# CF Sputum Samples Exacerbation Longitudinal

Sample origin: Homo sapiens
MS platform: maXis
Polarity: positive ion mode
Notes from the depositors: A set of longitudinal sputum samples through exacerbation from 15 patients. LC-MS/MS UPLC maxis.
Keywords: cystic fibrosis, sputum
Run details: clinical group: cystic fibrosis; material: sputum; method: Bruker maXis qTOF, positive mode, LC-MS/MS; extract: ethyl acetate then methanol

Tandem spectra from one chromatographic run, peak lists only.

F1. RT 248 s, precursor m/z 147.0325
103.0573:58 106.0056:100 116.9371:50 118.9449:43 120.9458:42 124.9732:59 125.9752:49 133.9802:61 134.0977:34 134.9447:49 135.1056:54 138.9553:38 142.9888:47

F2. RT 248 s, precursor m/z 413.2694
132.0842:38 141.1078:47 240.9501:37 243.8751:38 276.1000:35 280.9158:44 294.8745:36 302.8893:37 314.8582:47 316.8530:37 332.8639:40 343.8623:36 350.8763:53 352.8762:80 362.4105:35 370.8846:100 379.7104:46 396.8863:41

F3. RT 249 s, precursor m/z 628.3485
199.1438:61 219.0854:54 227.1045:60 233.1977:45 249.1344:71 251.1388:43 326.1794:53 387.6982:50 405.2199:46 440.7606:46 465.8467:50 475.2306:100 503.5779:45 504.7872:50 509.8453:45 518.5052:43 576.9999:55 583.3370:50

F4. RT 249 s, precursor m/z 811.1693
136.0742:59 155.0808:56 156.0290:51 201.1318:60 245.1324:61 273.1285:53 434.8973:54 456.2747:100 553.2747:61 559.3158:60 604.7466:51 626.2682:65 626.8012:53 703.7883:53 717.8383:58 721.7841:52 746.7736:59 809.0005:50

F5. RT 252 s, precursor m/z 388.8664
137.1361:49 149.0240:100 167.0302:49 274.8910:49 279.1441:47 291.1102:47 294.9111:58 309.8858:59 310.9184:46 327.1641:57 329.8514:47 330.3878:51 334.8255:46 337.1638:48 343.7663:49 346.8988:77 350.6638:55 354.1633:71

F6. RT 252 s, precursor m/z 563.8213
58.0146:66 173.1294:100 197.1282:85 217.0868:59 254.0837:68 254.1725:63 273.1779:62 294.1450:79 296.6748:60 302.1707:79 351.7012:74 378.8345:74 398.2473:72 451.5005:69 476.4431:64 481.8099:64 507.9955:64 529.4979:65

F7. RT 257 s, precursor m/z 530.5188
102.0594:67 137.0662:55 157.1646:55 169.1304:54 249.1747:81 374.0042:54 389.8092:92 390.9692:54 419.1673:56 421.5175:63 436.7379:56 442.4669:67 463.0032:100 480.4857:55 482.2949:54 484.2112:54 510.0070:74 526.8451:59

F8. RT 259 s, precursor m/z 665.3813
157.0972:35 173.1304:100 186.1250:29 201.1261:52 258.1125:30 286.1637:25 299.1824:26 309.2030:25 352.2682:29 385.2490:26 386.6917:29 409.2481:35 442.2576:33 468.0443:34 548.2911:34 577.2581:27 588.8054:27 631.8716:36

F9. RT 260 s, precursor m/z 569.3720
129.1026:45 149.0633:27 215.1421:100 216.1468:23 229.1165:56 229.1532:63 242.1529:30 261.1943:24 328.2332:24 357.2612:24 397.8026:30 405.7850:27 440.3232:36 441.0531:25 441.3319:40 498.5047:26 499.5132:24 551.3618:23

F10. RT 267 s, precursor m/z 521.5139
319.1966:42 339.6534:42 339.9821:41 394.3884:43 397.0052:41 404.4911:40 407.0086:48 422.8424:47 424.4850:98 425.4656:41 442.4946:43 446.0240:48 451.4975:76 474.7417:40 480.4904:72 494.2961:40 498.4953:100 507.4977:74

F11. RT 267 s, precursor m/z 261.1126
101.9491:43 115.9728:53 124.9786:57 142.9766:41 174.9356:43 200.9283:100 201.9285:48 210.9583:43 212.9894:47 216.9187:41 218.9396:62 234.9528:57 235.9359:68 236.9465:89 237.9475:52 239.9338:40 244.9361:42 255.9556:44

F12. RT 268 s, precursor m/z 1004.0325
120.0807:22 186.0815:20 323.1699:23 329.1831:19 356.1913:31 411.7076:20 487.2024:20 527.2887:48 625.2924:19 812.4345:22 826.3116:21 854.8897:23 855.3611:22 862.7808:21 921.6599:22 943.9989:100 945.0089:23 1002.4318:18

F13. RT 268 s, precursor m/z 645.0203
120.0828:77 127.0890:75 147.0437:80 159.1067:87 187.1146:86 229.1521:93 342.2404:77 439.3119:100 512.3108:79 514.2767:79 536.8965:75 546.7264:79 562.2991:93 562.6719:80 574.8030:85 578.6216:82 605.1431:86 615.2259:80

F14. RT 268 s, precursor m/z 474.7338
330.8968:17 345.6817:25 346.1782:17 346.6632:32 347.1584:34 347.6649:17 351.6820:15 359.0540:20 360.6618:21 369.6638:23 380.8204:17 394.7837:23 413.2694:18 414.7783:17 416.0357:20 418.1914:100 418.6874:42 474.7345:68

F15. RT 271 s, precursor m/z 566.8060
132.1002:47 212.1422:46 229.1611:100 325.6612:56 385.8703:46 389.9350:73 428.6653:59 435.2668:48 451.4962:48 456.9210:56 462.7891:55 470.7435:47 473.7146:56 482.7889:46 498.4818:57 518.9902:48 528.8066:47 549.8160:50

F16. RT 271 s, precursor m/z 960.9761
129.1026:73 136.0917:71 269.1306:63 337.2757:100 357.2423:60 458.2365:59 489.8196:61 588.2501:61 590.3517:56 614.3080:67 623.5568:87 628.8607:59 729.7835:58 746.3549:67 751.2889:81 782.7093:58 912.5111:89 934.4036:79

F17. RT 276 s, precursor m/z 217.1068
125.9361:52 143.0126:55 173.9345:52 174.9713:56 175.1278:45 178.0342:45 179.1219:45 187.1282:50 191.9429:47 192.9415:68 194.9120:47 194.9453:49 197.9984:47 199.9983:51 200.9473:100 201.9512:56 206.9623:58 217.1044:47

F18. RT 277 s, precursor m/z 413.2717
209.0347:41 276.8909:41 283.8535:42 290.9050:44 313.9153:41 314.8629:45 316.8463:49 317.2547:41 349.3655:39 350.8912:43 352.8746:100 352.9147:39 353.8741:43 370.8885:41 374.3160:48 374.8745:41 390.8984:49 411.1829:44

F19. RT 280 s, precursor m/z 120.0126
93.0533:81 97.9954:63 100.9529:75 106.0671:95 116.9328:100

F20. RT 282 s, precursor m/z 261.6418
97.9560:24 106.9709:33 142.9816:54 154.9519:24 162.0092:37 163.9630:43 186.9404:25 200.9284:100 204.9303:31 205.0827:26 207.9369:24 217.9439:26 218.9386:35 231.9563:31 232.9455:26 234.9637:24 236.9451:56 240.9453:25

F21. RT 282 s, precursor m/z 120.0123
81.0753:37 98.9968:78 106.0692:100 107.0759:55 112.9790:33 116.9263:33

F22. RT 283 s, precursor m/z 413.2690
181.0635:49 225.1000:43 238.8940:51 285.8641:42 316.8502:100 321.8761:43 325.8515:52 328.9340:42 332.8699:79 334.8690:65 336.8685:52 337.9024:43 341.2397:53 347.3808:43 350.8714:68 351.8857:43 370.8838:61 372.8889:74

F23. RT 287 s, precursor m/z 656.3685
120.0872:44 143.1173:34 171.1084:44 173.1004:41 199.1874:36 258.1456:100 261.1460:39 264.9030:33 314.8700:39 362.1984:34 452.2027:33 512.8470:34 516.2825:34 540.4346:39 559.4617:34 582.7748:34 588.8488:62 628.3517:33

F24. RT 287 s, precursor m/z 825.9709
209.0807:40 229.1490:40 266.1775:35 324.2548:29 365.6761:35 512.3829:32 568.8209:37 631.9287:39 655.4418:45 655.7068:34 685.7829:29 715.5420:35 732.7435:31 733.6811:44 742.6677:39 749.7405:36 782.9153:32 825.9707:100

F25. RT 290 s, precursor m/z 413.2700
206.1186:33 251.9121:38 255.2079:34 257.0042:34 265.8789:41 292.9012:35 297.3436:38 300.1333:40 300.9095:40 306.8976:42 316.8518:75 328.8835:36 334.8622:83 337.3977:35 339.9065:43 351.8858:41 368.8882:36 370.8818:100

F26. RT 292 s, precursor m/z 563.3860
46.0718:19 133.9733:15 136.0778:19 168.0735:15 289.9230:15 313.1772:17 342.8887:16 388.8958:19 395.4879:16 400.8530:17 406.9042:18 407.8683:15 424.9936:16 441.3206:15 473.8055:15 480.0161:14 498.4928:16 563.3833:100

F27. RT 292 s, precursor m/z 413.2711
128.9941:50 188.0058:51 189.1619:49 192.0469:54 282.8304:49 291.8577:46 292.9085:100 311.9106:55 320.2500:46 330.4010:52 332.2739:52 332.8757:52 334.8647:52 350.8812:54 356.8671:64 370.8875:97 372.8851:70 373.0272:50

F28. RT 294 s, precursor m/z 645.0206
97.0148:54 129.0976:60 136.0778:61 176.0693:64 213.1579:56 244.0741:64 279.1441:55 389.9153:52 390.2101:58 429.1805:60 476.3040:70 504.1095:100 528.2164:56 529.8185:62 545.7961:55 565.8015:52 566.4644:72 617.8152:55

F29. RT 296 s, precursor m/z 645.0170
167.1485:54 208.0747:51 251.2050:52 292.1740:56 302.8979:58 319.1611:55 353.2064:68 354.1945:50 413.2719:100 442.5046:54 444.8521:52 456.7679:54 496.8169:62 501.3296:52 504.2793:52 520.8234:74 534.7958:74 546.8335:54

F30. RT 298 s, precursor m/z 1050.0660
91.0579:30 120.0806:22 129.0540:100 130.0632:24 157.1396:28 158.1016:19 219.1561:23 429.2465:19 472.2300:22 479.1924:21 529.3101:24 603.2988:17 704.7336:24 741.3774:20 838.7321:24 924.4835:17 937.0334:20 1023.9698:37

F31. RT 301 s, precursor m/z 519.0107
98.9750:32 132.9869:35 235.1437:37 361.9560:32 368.4557:34 378.8771:39 383.8830:39 414.8877:31 423.1944:51 440.3595:32 442.4905:68 451.4982:52 451.9954:35 478.6741:32 480.4903:46 489.4922:33 498.4920:100 499.5192:38

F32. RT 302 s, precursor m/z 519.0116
253.0600:41 332.8873:43 336.8935:53 371.4031:48 376.9234:50 402.9036:41 404.4903:47 427.9011:51 432.8412:41 433.8769:40 439.8168:47 451.4932:45 454.9195:51 480.4816:50 489.4982:46 498.5030:69 507.5100:100 516.7755:43

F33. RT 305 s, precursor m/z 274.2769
102.0911:28 106.0881:60 112.9240:28 140.9187:70 184.9106:29 194.9107:28 198.9301:51 212.9223:60 213.0766:28 230.2444:31 231.9412:42 234.9536:31 239.9379:30 248.9422:31 256.2668:100 260.9210:51 270.9162:34 274.2751:56

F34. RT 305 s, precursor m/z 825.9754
123.9408:39 129.1026:31 172.1382:32 227.1830:35 331.1756:34 468.2467:33 572.8483:28 614.8014:32 640.7342:35 646.3981:34 673.8402:47 690.1856:31 712.7392:29 747.6766:53 759.5062:42 801.4613:30 823.4537:33 825.9796:100

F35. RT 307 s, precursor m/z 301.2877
164.9277:25 182.9914:25 215.8950:21 215.9213:23 215.9652:21 218.9324:21 223.8745:22 230.8785:23 234.9403:26 236.9508:23 240.2334:100 241.0458:20 244.8894:28 251.1262:22 253.9187:21 261.9314:21 277.9118:21 290.8861:20

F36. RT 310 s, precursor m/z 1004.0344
376.8770:22 541.2677:34 574.3068:43 645.0082:22 792.7634:21 815.2960:46 867.7626:41 868.3196:45 868.6012:31 885.1019:45 886.5234:36 888.1003:25 890.6524:43 893.1249:29 934.7260:27 944.0065:100 945.0234:27 946.0101:26

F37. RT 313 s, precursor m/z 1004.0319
155.0808:29 223.1158:33 229.1129:31 245.1355:30 273.1351:40 383.2788:34 544.7970:33 574.3068:31 609.2625:30 814.2621:35 835.6168:34 845.1303:32 855.7394:35 862.1145:36 872.7411:35 927.6108:30 943.9997:100 945.0078:50

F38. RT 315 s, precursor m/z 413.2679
134.9426:78 135.9292:46 151.0355:50 224.7896:55 268.8695:47 294.8950:50 318.8483:100 320.9199:50 321.3835:48 328.8871:53 334.8567:71 351.0814:55 351.8873:46 352.8750:70 365.8435:51 368.8859:50 369.8842:89 370.8881:68

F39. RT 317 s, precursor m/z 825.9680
120.0828:32 130.1063:29 197.1355:38 209.1123:31 244.1083:30 405.8932:36 432.7170:47 458.8459:33 485.2890:40 586.7451:36 631.2685:31 645.2205:35 652.7442:33 665.0300:37 684.7484:30 742.6894:31 750.6944:31 825.9685:100

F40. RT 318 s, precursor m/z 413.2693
98.0013:52 120.0828:57 175.0751:49 270.1960:54 277.8621:60 300.8577:48 302.8390:52 314.8531:53 316.8582:69 321.8975:56 331.8750:56 332.8687:100 339.2500:60 339.8954:59 352.8824:75 368.8918:66 370.1461:50 394.8707:57

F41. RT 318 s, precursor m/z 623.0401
136.0754:12 188.1095:20 270.9260:15 314.9053:12 353.9586:15 371.9901:16 377.0354:13 383.2243:14 415.9748:13 469.9752:12 474.7937:14 475.9830:34 477.9911:35 480.2996:12 540.0113:60 558.0267:35 576.7418:13 623.0391:100

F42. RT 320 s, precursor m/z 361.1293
182.0920:31 196.1014:56 256.0080:100 258.0054:43 260.9081:34 263.8849:31 299.9013:39 302.8691:33 311.8896:30 313.9137:45 321.8796:54 322.9195:35 326.1002:31 333.9084:37 335.1533:30 337.8805:35 352.1076:34 352.1471:32

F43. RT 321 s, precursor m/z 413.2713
227.0181:34 230.9299:31 272.9115:33 275.8917:34 285.1814:32 297.9066:35 305.8561:31 310.9307:45 314.8643:33 316.8585:53 319.8939:33 328.9339:34 332.8668:67 334.8595:48 349.8854:31 352.8815:37 370.8812:100 409.0428:32

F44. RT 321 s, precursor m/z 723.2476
104.0578:34 171.0901:43 196.0639:36 212.1045:34 259.0982:49 353.9510:35 392.2160:41 395.1951:39 403.1433:35 430.2140:34 466.2549:36 491.1904:35 549.2468:45 567.2557:39 604.2964:41 644.0103:49 721.2416:100 723.2432:81

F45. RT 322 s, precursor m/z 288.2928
106.0900:36 115.0549:30 138.9342:32 143.0506:30 191.0415:31 198.9082:34 202.0841:31 210.8744:34 216.8933:34 216.9226:31 229.1249:32 230.9420:67 231.8775:31 240.9408:40 244.2661:92 270.2820:97 271.2858:34 288.2929:100

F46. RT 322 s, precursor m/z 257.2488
111.0811:32 123.0848:32 123.9319:36 147.0365:32 158.9711:32 163.9528:33 171.9294:31 186.9132:33 198.9185:42 216.9327:100 221.9224:36 231.9290:36 232.9351:45 234.9435:61 236.9517:100 249.9386:31 252.9452:60 254.9589:52

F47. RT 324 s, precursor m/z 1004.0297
120.0816:16 129.0619:14 168.0606:14 204.1376:16 223.0118:13 229.1551:13 272.1657:16 501.7842:15 502.5156:15 603.2353:13 724.9636:15 746.1808:19 837.7410:21 854.6453:15 892.6135:14 905.6824:13 944.0040:100 945.0106:24

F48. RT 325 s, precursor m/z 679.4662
143.1173:25 173.0952:24 187.1146:25 285.1848:30 328.1187:27 330.0792:26 362.8842:28 364.1288:28 382.8737:23 421.2846:30 535.8456:23 566.5638:24 588.7184:24 597.9727:23 614.7323:29 622.7668:22 671.9971:33 679.4614:100

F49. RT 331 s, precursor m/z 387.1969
105.0325:5 175.0175:100 176.0186:8 181.0314:5 217.1719:5 227.0500:8 231.0833:13 271.9162:6 281.8405:5 312.8778:5 312.9228:5 329.3853:5 330.8896:5 331.1335:20 332.1396:6 334.9748:5 337.8878:5 340.0642:5

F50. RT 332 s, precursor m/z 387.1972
147.1152:8 175.0177:100 181.0279:13 227.0510:24 231.0836:18 249.1087:8 249.8977:7 259.9799:7 269.9278:7 275.0676:16 295.9006:8 318.8802:7 320.0790:9 326.8834:8 331.1316:20 331.2336:8 354.8503:7 367.9172:7

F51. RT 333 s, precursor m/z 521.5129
350.3918:36 354.8615:37 386.3004:36 395.4820:44 404.4911:32 418.8495:35 432.3858:35 436.1599:38 440.8399:37 442.4879:64 449.1818:34 451.4947:100 468.8196:37 469.3584:36 480.5526:34 480.9802:60 498.4956:64 507.4935:51

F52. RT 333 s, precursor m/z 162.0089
104.9102:35 106.0671:31 115.9674:34 116.9317:26 116.9672:40 124.9739:60 131.0683:28 133.9827:100 134.0531:31 134.9427:26 135.0119:41 135.1107:40 142.9864:31 146.0816:32 148.1099:27 149.1216:32 156.9651:26 160.0872:35

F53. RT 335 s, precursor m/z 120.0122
92.0500:48 98.9612:35 103.0553:100 106.0651:62 116.9328:52

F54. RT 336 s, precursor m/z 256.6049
105.0305:22 107.0872:61 109.1077:19 110.9762:28 119.0865:27 132.0430:19 135.0823:100 158.9260:25 176.8941:19 177.0927:33 185.0171:24 191.0345:19 198.9216:43 214.0887:22 230.9330:21 234.9465:40 236.9509:21 253.0822:21

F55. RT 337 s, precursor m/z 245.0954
107.0861:95 109.0308:40 115.0295:45 119.0926:35 121.1013:35 123.0318:39 135.0819:100 143.9961:51 156.0439:34 169.0502:38 172.0625:63 172.9617:42 181.1680:34 185.9024:41 221.9279:39 227.0600:49 240.9408:36 242.9281:35

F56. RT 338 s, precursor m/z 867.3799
195.0259:8 207.9857:9 221.1167:8 240.1043:7 278.1574:8 437.1795:6 439.2118:10 453.1705:100 453.2296:7 454.1806:35 455.1765:11 559.9183:7 598.3231:8 616.7175:8 723.7102:9 723.7530:7 747.6820:7 793.3967:7

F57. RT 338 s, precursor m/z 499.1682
109.0080:33 124.9901:57 185.0188:51 203.0273:47 221.0457:31 259.0630:53 277.0806:44 307.0789:34 344.3274:38 355.1052:44 365.0841:37 365.1058:40 388.8628:42 398.8631:31 398.9188:36 437.1957:100 453.1575:46 499.1624:44

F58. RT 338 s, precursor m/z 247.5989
84.9610:34 96.0196:42 98.9758:36 100.9909:36 107.0867:85 108.9955:36 131.0478:49 133.0397:38 135.0821:100 140.9924:36 162.9402:34 165.9234:39 185.1000:36 205.9472:40 206.9308:62 209.9593:35 217.9409:35 241.0242:40

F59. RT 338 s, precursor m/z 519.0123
209.0087:39 225.9757:38 301.0545:48 382.0836:43 384.1404:43 401.8617:46 408.8174:52 428.8425:43 438.1989:48 442.4940:65 450.4945:43 451.4900:100 465.8424:38 472.8097:42 480.4435:45 498.6728:40 507.5117:64 508.0314:40

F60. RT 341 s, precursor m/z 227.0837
97.9974:59 101.9491:67 116.9328:55 119.9760:55 143.9986:66 155.9245:100 156.9772:53 157.9365:54 158.9862:54 162.9122:48 166.9466:47 170.9601:52 171.9424:60 174.9935:63 184.9728:94 191.9172:59 201.9427:49 205.9557:50

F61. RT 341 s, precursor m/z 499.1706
158.9661:56 219.0294:53 219.0677:52 239.0755:51 245.0607:54 251.0681:88 300.8934:59 308.9231:52 339.3893:59 370.8931:54 380.0479:63 381.7958:55 386.8422:53 388.8824:54 396.8941:74 437.1985:100 438.7740:59 447.8078:51

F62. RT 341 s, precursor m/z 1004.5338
104.0537:35 136.0776:33 283.1377:35 318.1770:32 396.1729:29 414.1769:71 415.1715:27 634.3373:27 775.4046:35 846.6699:27 847.1738:32 857.4169:47 897.6269:34 919.7274:34 936.1990:35 944.0076:100 945.0443:54 948.8279:27

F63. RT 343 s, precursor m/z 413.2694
119.0867:100 131.0000:25 191.1791:19 203.0954:24 209.0461:23 292.9075:20 316.8466:25 318.8980:22 335.8896:25 336.8695:22 338.9176:20 348.8642:21 350.8835:38 352.8671:32 356.8287:23 362.3726:24 368.8859:20 370.8807:29

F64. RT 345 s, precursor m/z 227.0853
98.9770:52 101.9507:84 104.9591:47 105.0284:50 114.9553:53 135.0842:96 136.0360:71 143.9992:74 156.9545:51 160.9881:53 170.9678:57 181.0046:49 183.9322:52 183.9538:60 184.9655:48 186.9665:77 191.9696:52 192.9625:100

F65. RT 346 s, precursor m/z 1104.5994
180.1034:43 186.0923:44 261.1782:35 332.1523:100 348.2010:42 404.2029:41 419.2324:49 518.2876:35 519.3574:49 556.2887:35 645.3231:35 759.3883:36 915.1401:31 949.6557:48 967.0479:33 974.5571:45 1000.5095:40 1005.9642:37

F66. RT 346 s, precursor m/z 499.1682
109.0994:30 154.9982:49 173.0088:45 230.0537:31 231.0225:45 233.0492:38 234.0524:33 251.0579:45 259.0693:34 319.0832:55 337.1016:100 365.0897:40 373.8156:38 401.8656:30 418.8861:41 462.2755:36 471.1727:33 489.1812:43

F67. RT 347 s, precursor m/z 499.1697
112.9874:35 167.0019:34 170.0556:41 173.0073:34 185.0168:60 205.0143:35 233.0546:100 234.0494:34 276.2356:38 293.0716:64 319.0883:42 334.9966:36 337.1009:74 338.0999:35 355.1040:49 365.0916:70 438.1956:40 471.1650:44

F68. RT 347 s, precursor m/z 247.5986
98.9756:31 107.0862:74 108.0880:28 110.9765:87 124.9903:20 127.0059:22 128.0510:17 128.9857:23 135.0825:100 140.9897:21 142.0486:28 143.0047:36 150.0436:15 157.0498:28 162.9427:20 163.0723:15 169.0579:15 181.0685:15

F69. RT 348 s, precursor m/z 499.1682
119.0851:51 185.0176:67 231.0219:100 235.0674:79 251.0632:62 264.0679:63 267.0841:56 271.9753:74 277.0767:51 280.9225:51 286.0829:52 289.0762:89 321.0660:73 337.1036:94 367.0913:53 381.8347:63 453.1535:63 471.1740:97

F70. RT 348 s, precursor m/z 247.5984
98.9769:17 107.0867:56 110.9751:49 123.0417:15 128.9866:17 134.0296:16 135.0810:100 136.0839:21 136.9906:21 140.9865:22 141.9934:20 149.0560:25 156.0399:27 158.0591:16 172.0687:21 200.9504:29 227.0723:17 239.9378:15

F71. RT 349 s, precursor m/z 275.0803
98.9770:79 99.9939:63 107.0892:75 110.9708:53 119.0014:53 135.0808:100 136.0824:50 143.0020:55 150.0514:63 158.9329:87 161.8623:56 169.0036:57 171.9237:51 186.9227:84 203.0273:53 222.9380:58 230.9390:72 241.0056:70

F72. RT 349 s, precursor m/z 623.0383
105.0713:21 135.1160:21 312.9060:21 352.9670:23 361.2799:34 373.2002:30 393.9774:21 395.9709:23 403.0674:19 437.1886:66 478.0125:23 485.3022:23 513.5773:25 540.0157:20 550.2594:20 558.0410:27 590.7482:23 623.0353:100

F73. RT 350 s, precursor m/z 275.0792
124.9909:28 134.9504:26 135.0815:100 136.0831:38 142.9792:24 149.0366:32 152.9502:24 169.0509:31 178.0592:36 187.0206:27 198.9559:32 212.9503:26 227.0870:24 230.9662:26 234.9605:30 238.9185:24 239.9388:26 252.9650:33

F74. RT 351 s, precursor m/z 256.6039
107.0871:29 108.0915:100 110.9736:30 115.9685:27 117.0727:26 132.0293:28 133.0686:35 135.0803:37 136.9311:26 163.0621:28 169.0521:52 170.0141:28 181.0715:27 204.9687:30 231.9502:33 236.9502:35 252.9533:39 254.9727:26
